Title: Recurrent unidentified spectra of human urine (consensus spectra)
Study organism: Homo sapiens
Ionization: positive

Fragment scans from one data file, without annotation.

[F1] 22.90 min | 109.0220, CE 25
65.993 20
70.942 69
71.940 48
72.937 54
74.998 147
77.001 86
77.999 89
84.003 45
86.006 939
87.004 999
88.952 43
90.948 36
95.011 111
96.009 117
98.013 94
106.963 26
109.022 25

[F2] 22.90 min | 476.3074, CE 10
80.948 57
83.057 30
130.052 64
163.907 55
176.092 54
182.888 54
222.960 57
304.060 58
338.935 54
385.434 69
434.296 53
451.887 50
453.878 53
459.280 664
465.177 59
476.307 999

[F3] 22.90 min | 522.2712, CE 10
85.865 44
112.885 36
121.117 55
126.090 37
180.115 56
231.939 52
236.771 55
284.727 50
388.725 51
418.116 40
446.482 57
477.249 107
522.270 999

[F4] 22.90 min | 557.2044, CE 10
69.926 16
85.884 20
86.877 29
122.011 30
139.065 20
178.224 46
202.833 25
218.030 34
225.919 17
263.123 19
377.224 29
511.723 31
514.607 28
557.204 999

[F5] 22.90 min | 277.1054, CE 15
80.948 41
88.070 12
118.886 19
122.057 38
147.150 19
155.821 24
178.224 35
212.977 74
220.000 25
231.175 36
233.070 27
235.994 52
237.832 23
239.061 20
243.140 22
248.939 54
253.881 25
254.010 29
254.038 23
259.205 30
277.105 999

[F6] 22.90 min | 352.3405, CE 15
91.058 26
93.037 52
105.073 19
114.066 28
116.053 29
178.228 43
222.913 18
250.939 44
273.956 23
280.882 25
282.895 22
283.848 18
283.892 22
289.230 21
305.867 19
305.910 19
306.203 19
306.907 43
311.081 279
312.085 31
327.181 18
329.091 498
329.324 585
329.922 20
330.094 16
343.340 18
346.866 27
352.340 999

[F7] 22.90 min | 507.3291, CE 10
507.329 999
507.364 5

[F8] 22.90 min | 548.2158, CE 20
89.060 29
133.086 27
176.969 92
188.969 63
206.980 29
232.013 44
373.167 24
403.178 27
433.189 53
461.184 840
463.199 85
479.195 72
507.189 774
507.226 57
525.200 999
548.216 139

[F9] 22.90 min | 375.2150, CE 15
80.948 8
90.977 6
228.998 11
247.002 6
375.215 999

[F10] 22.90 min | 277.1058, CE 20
80.948 160
105.895 36
116.988 60
122.058 82
145.184 60
150.910 66
168.078 60
184.786 40
194.007 68
198.056 54
212.977 208
216.065 84
223.915 60
230.881 79
231.174 135
233.070 80
248.002 62
248.940 63
253.880 66
277.105 999

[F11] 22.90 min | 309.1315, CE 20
80.948 19
90.977 40
92.093 24
92.949 19
140.962 25
141.959 24
179.802 16
188.917 22
203.903 32
206.929 44
213.054 22
224.900 22
226.855 28
243.867 32
244.864 143
245.847 21
257.877 101
262.875 179
267.856 29
268.922 65
280.890 21
280.906 30
281.909 23
285.870 74
285.911 30
286.187 22
286.933 70
309.131 999

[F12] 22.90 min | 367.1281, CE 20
53.044 23
80.948 45
84.950 21
90.977 77
104.981 23
107.967 53
195.119 26
212.049 25
220.934 83
232.929 31
236.928 32
237.926 34
277.096 29
297.876 24
299.999 23
315.886 30
321.122 999
321.932 27
325.157 25
325.871 61
325.963 32
343.881 102
343.974 30
361.675 24
367.133 34

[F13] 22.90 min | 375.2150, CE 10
228.998 6
375.215 999

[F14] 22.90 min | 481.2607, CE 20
79.055 16
81.911 16
83.918 16
89.112 15
170.032 15
276.990 25
311.848 24
350.896 26
361.240 16
361.701 25
441.113 14
481.263 999

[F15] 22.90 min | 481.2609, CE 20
97.957 14
102.066 12
104.059 21
117.975 13
161.095 23
180.167 26
215.800 23
267.278 24
301.874 25
305.785 27
313.730 23
318.677 24
326.666 22
445.456 25
458.168 26
481.263 999

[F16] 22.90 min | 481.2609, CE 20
65.041 23
91.961 25
135.104 23
196.880 22
273.795 23
357.927 13
386.919 23
434.866 29
460.053 23
473.652 24
481.263 999

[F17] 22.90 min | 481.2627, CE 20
78.987 20
84.872 29
90.977 32
158.079 18
163.019 30
178.214 83
220.935 38
282.905 76
301.876 76
323.337 34
350.893 123
351.154 20
384.298 29
412.863 41
432.345 34
434.866 42
481.262 999

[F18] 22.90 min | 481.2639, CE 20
65.987 28
152.941 29
157.803 31
178.040 24
188.005 17
206.937 21
257.250 28
271.273 29
282.905 34
301.877 41
313.043 29
350.892 42
360.265 29
378.210 32
481.263 999

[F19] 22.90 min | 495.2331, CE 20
80.948 48
82.073 25
84.089 25
89.060 27
89.894 15
96.911 25
162.126 26
172.046 26
198.811 22
220.934 58
244.869 28
288.922 77
298.026 27
335.677 27
421.457 26
439.203 58
495.233 999

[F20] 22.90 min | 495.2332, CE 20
52.072 7
59.085 8
77.078 7
78.938 12
145.889 13
154.967 13
157.863 13
350.281 13
369.953 13
384.253 12
399.006 12
439.204 18
495.234 999

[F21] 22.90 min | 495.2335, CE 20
72.924 6
75.975 12
80.948 19
89.060 16
122.105 6
133.085 12
220.934 21
234.859 12
252.987 7
255.725 13
258.772 12
278.695 14
288.922 30
351.304 11
369.029 12
402.675 12
421.480 12
431.136 11
439.203 32
439.305 7
439.334 11
440.140 10
448.286 12
453.230 10
465.203 12
495.233 999

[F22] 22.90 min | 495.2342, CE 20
94.899 11
97.031 16
128.911 9
133.085 15
146.866 16
178.225 29
200.784 15
225.014 12
294.008 12
311.937 18
326.384 14
379.273 16
439.203 30
495.234 999

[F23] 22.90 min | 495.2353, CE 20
133.086 15
195.784 15
232.247 15
262.131 14
308.165 14
315.952 9
369.854 15
430.850 16
466.057 15
488.586 14
495.234 999

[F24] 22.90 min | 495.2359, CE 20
80.094 9
95.869 15
116.877 15
121.131 16
148.008 14
156.022 16
202.963 14
216.037 12
256.072 15
288.924 16
401.926 18
406.359 14
448.909 9
460.295 19
495.234 999

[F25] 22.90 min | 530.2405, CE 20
80.065 31
90.977 96
95.908 43
205.003 43
214.986 53
232.997 103
265.115 48
373.207 48
394.058 49
410.801 46
426.260 57
447.204 106
461.222 106
489.218 154
507.227 999
525.238 185
530.240 134

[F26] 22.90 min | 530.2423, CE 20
66.911 21
170.997 22
186.991 41
189.007 22
214.986 50
232.997 49
354.191 22
354.867 23
356.662 22
403.216 24
419.210 26
439.899 21
447.205 82
461.220 60
489.217 204
499.052 22
507.227 999
525.238 148
530.242 87

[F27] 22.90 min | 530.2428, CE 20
133.086 24
214.986 50
232.997 99
289.846 20
419.099 23
419.869 20
429.195 32
447.207 110
461.222 64
481.245 22
489.216 174
507.227 999
507.271 32
521.244 24
525.238 151
530.242 76

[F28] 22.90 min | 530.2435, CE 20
58.908 25
89.115 24
112.982 44
133.161 28
140.129 22
186.992 41
232.997 46
238.034 24
239.968 23
246.165 22
249.805 23
346.784 38
404.187 27
447.206 90
485.068 39
489.218 207
507.227 999
525.237 96
525.676 43
530.238 173

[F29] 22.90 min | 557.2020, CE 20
51.923 32
60.949 26
102.886 32
147.993 28
160.988 26
172.020 28
178.229 60
216.805 30
240.963 41
254.764 18
320.311 30
349.714 40
395.913 33
410.105 28
459.203 30
503.577 28
557.204 999

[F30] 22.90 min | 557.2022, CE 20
68.996 27
77.926 26
80.948 70
84.963 27
89.060 55
97.920 50
99.126 27
124.033 42
133.086 55
133.894 29
198.866 46
230.082 49
262.110 38
368.401 49
379.093 45
415.847 49
435.348 50
529.211 74
557.203 999

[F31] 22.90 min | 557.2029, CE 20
80.948 50
89.060 34
97.897 33
106.969 33
133.086 46
153.981 29
177.113 33
236.145 33
240.963 39
282.973 37
296.343 36
365.204 38
428.229 38
469.935 29
492.120 30
557.203 999

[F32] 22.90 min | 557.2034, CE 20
53.987 33
58.000 35
59.012 36
80.948 52
89.060 54
95.106 49
105.044 51
133.086 81
178.226 131
282.974 51
400.409 50
420.923 49
447.828 51
557.203 999

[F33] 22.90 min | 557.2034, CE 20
53.958 16
60.033 16
85.957 18
89.060 18
133.086 24
167.881 18
181.881 16
240.964 25
350.893 18
486.239 16
487.170 16
495.959 15
529.208 34
557.204 999

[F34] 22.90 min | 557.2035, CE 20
76.951 6
89.060 22
96.038 11
106.009 10
117.993 9
150.921 11
151.034 11
178.214 20
180.942 11
218.744 7
240.963 33
248.851 7
259.905 12
266.762 11
282.974 33
288.330 7
318.723 12
438.082 12
502.688 13
529.207 44
553.833 11
555.567 11
557.203 999

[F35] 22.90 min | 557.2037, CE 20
58.888 25
64.068 51
80.948 65
133.086 50
144.916 47
220.934 62
282.974 70
286.241 47
296.962 27
299.755 50
309.757 47
389.155 47
394.910 46
440.800 48
458.206 52
467.545 49
468.113 45
493.243 46
557.203 999

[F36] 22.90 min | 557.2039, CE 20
88.868 31
89.060 34
133.086 34
192.969 29
237.768 30
240.963 39
278.894 35
350.893 36
380.402 31
394.408 30
449.995 30
462.285 28
464.904 32
473.754 29
516.990 32
529.208 51
557.204 999

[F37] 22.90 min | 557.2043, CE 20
59.055 19
89.060 21
155.097 11
178.224 31
216.864 20
239.943 18
240.963 46
330.339 20
348.028 12
529.208 36
553.049 20
557.204 999

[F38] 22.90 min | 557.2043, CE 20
68.895 21
83.103 21
88.046 12
89.060 25
124.952 21
140.129 23
153.004 27
159.178 12
177.067 12
197.018 22
204.810 12
240.962 41
388.122 24
400.850 23
410.740 25
500.824 21
529.208 44
557.204 999

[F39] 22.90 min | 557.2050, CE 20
60.938 44
89.060 47
191.154 42
212.174 41
250.049 26
338.207 41
389.246 30
416.698 41
529.210 66
530.658 43
535.021 40
544.344 44
557.204 999

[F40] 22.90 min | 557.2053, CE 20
70.967 25
81.021 40
185.223 39
190.998 25
204.254 38
205.924 35
222.922 33
236.155 45
244.162 38
261.133 41
283.002 39
301.759 39
397.673 44
400.767 37
542.002 52
544.547 45
557.204 999

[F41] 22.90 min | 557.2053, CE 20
89.060 56
130.124 29
139.004 30
156.154 17
178.227 128
179.969 28
223.128 30
240.964 51
242.051 31
243.129 18
248.907 30
272.267 28
289.307 32
289.840 29
370.804 18
389.781 31
529.207 39
541.662 30
557.204 999

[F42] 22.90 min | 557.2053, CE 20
51.063 21
61.983 36
76.923 20
90.977 41
135.985 35
158.203 33
182.156 36
242.801 40
302.815 37
310.252 42
331.171 44
350.892 56
351.362 37
367.972 40
385.129 36
465.679 40
542.430 40
557.203 999

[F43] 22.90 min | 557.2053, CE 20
80.948 61
89.060 88
153.871 62
265.161 65
266.016 56
283.272 55
348.166 62
350.893 68
391.750 65
458.739 71
475.005 61
509.080 59
524.507 60
557.203 999

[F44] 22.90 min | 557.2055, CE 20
53.933 32
63.023 33
68.982 33
74.049 19
77.071 16
78.001 29
89.060 29
153.902 32
211.003 19
238.885 30
240.963 45
276.937 22
300.114 27
403.689 35
529.207 37
557.204 999

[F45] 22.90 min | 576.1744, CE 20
133.086 40
176.164 26
178.226 44
210.951 26
211.042 25
211.949 121
213.928 86
239.943 31
259.934 81
260.991 54
270.921 28
273.950 56
279.003 57
301.944 152
319.956 42
456.171 25
461.221 43
470.147 47
489.216 59
507.226 135
525.237 39
530.170 50
535.174 40
535.222 999
548.180 102
553.232 74
558.162 57
576.173 271

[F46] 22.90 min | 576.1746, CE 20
89.060 41
133.086 31
177.952 30
178.227 43
197.933 49
199.912 31
211.949 149
213.929 146
239.944 31
255.939 48
259.934 73
260.992 41
273.950 38
279.002 55
283.933 35
301.944 217
319.954 44
320.279 32
429.001 29
489.216 75
507.228 106
530.170 47
535.174 44
535.222 999
548.182 70
553.233 40
558.166 47
576.174 363

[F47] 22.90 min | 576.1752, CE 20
131.951 29
159.982 28
197.934 52
199.949 34
210.952 29
211.949 147
212.931 29
213.928 157
239.943 37
259.933 105
260.993 34
273.950 50
279.002 50
300.947 41
301.944 191
319.956 48
456.167 44
461.348 29
468.171 44
470.147 48
489.216 49
507.228 131
530.173 36
535.222 999
548.182 121
553.235 40
558.164 70
576.173 342

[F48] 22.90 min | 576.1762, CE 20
133.086 32
190.816 25
197.934 32
211.949 78
213.928 94
255.939 34
257.226 31
259.934 31
260.991 49
286.908 26
301.944 97
307.004 25
370.173 24
432.291 27
435.672 24
489.216 40
507.226 151
525.237 33
530.170 28
534.022 24
535.222 999
535.476 25
548.182 62
552.077 26
553.234 39
554.147 27
558.162 38
576.174 232

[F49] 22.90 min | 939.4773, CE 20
124.008 57
257.227 72
330.996 120
349.008 59
352.212 62
391.017 81
396.393 59
446.515 63
447.207 69
461.221 134
487.712 62
489.216 430
507.227 999
525.238 211
531.231 57
535.225 63
548.255 55
549.237 462
561.237 81
563.217 608
575.219 107
577.231 188
581.226 66
604.242 101
605.226 458
647.239 89
665.249 144
847.230 55

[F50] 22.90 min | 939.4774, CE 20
285.138 58
288.986 61
330.997 141
349.009 84
391.017 119
461.221 115
480.151 52
489.216 429
507.227 999
525.239 291
530.244 69
531.225 93
535.221 122
545.207 60
549.237 431
561.237 178
563.217 515
575.215 103
577.234 133
585.237 74
587.218 59
601.233 72
603.252 50
605.227 277
647.237 92
665.248 146
703.412 59
821.140 55

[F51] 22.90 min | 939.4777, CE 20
178.229 63
214.986 60
230.059 49
275.007 67
330.997 54
349.009 46
391.018 67
447.207 64
461.222 101
489.216 336
507.227 999
525.238 248
530.244 81
531.230 74
535.222 133
545.205 74
549.238 392
561.237 70
563.216 459
575.218 77
577.232 114
581.228 68
587.216 110
593.227 67
601.235 65
605.227 318
623.239 51
665.249 155
